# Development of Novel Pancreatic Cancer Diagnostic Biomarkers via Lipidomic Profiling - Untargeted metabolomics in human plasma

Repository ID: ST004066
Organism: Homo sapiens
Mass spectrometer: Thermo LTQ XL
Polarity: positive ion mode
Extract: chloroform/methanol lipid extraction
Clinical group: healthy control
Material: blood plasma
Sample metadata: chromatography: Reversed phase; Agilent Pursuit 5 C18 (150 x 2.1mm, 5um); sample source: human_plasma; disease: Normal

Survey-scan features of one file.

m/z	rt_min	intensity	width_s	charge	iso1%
152.946	0.32	3.5e5	20	-	-
121.121	0.46	3.8e7	35	-	-
152.946	0.53	3.0e5	5	-	-
152.946	0.81	3.5e5	9	-	-
171.098	0.84	3.3e5	3	-	-
199.168	0.85	3.5e5	38	-	-
121.121	0.97	4.0e7	13	-	-
115.269	1.01	8.7e5	6	-	-
115.249	1.01	5.8e5	5	-	-
121.122	1.01	4.6e7	5	-	-
61.064	1.01	2.1e7	8	1	3
77.173	1.01	8.0e5	3	-	-
77.160	1.01	7.8e5	3	-	-
79.075	1.02	5.5e6	10	-	-
138.906	1.08	1.2e6	2	-	-
162.112	1.08	1.2e6	3	-	-
96.921	1.08	9.4e5	2	-	-
261.010	1.08	6.6e5	2	-	-
80.947	1.09	1.9e6	5	-	-
203.051	1.11	8.6e6	10	-	-
116.070	1.12	1.3e6	11	-	-
114.065	1.13	1.2e6	12	-	-
216.922	1.14	1.6e6	5	-	-
136.047	1.14	9.2e5	8	-	-
83.046	1.15	9.9e6	10	-	-
271.039	1.15	1.1e6	3	-	-
225.033	1.15	9.5e5	4	-	-
281.171	1.16	2.7e6	18	-	-
140.067	1.16	1.4e6	5	-	-
219.025	1.18	2.7e6	10	-	-
132.101	1.19	5.5e6	16	-	-
90.976	1.19	4.5e6	10	-	-
158.963	1.19	3.9e6	10	-	-
226.950	1.19	3.2e6	10	-	-
118.086	1.19	2.8e6	14	-	-
83.021	1.19	1.5e6	7	-	-
115.036	1.19	9.9e5	9	-	-
242.924	1.21	1.6e6	9	-	-
106.950	1.21	1.3e6	8	-	-
174.937	1.21	1.0e6	4	-	-
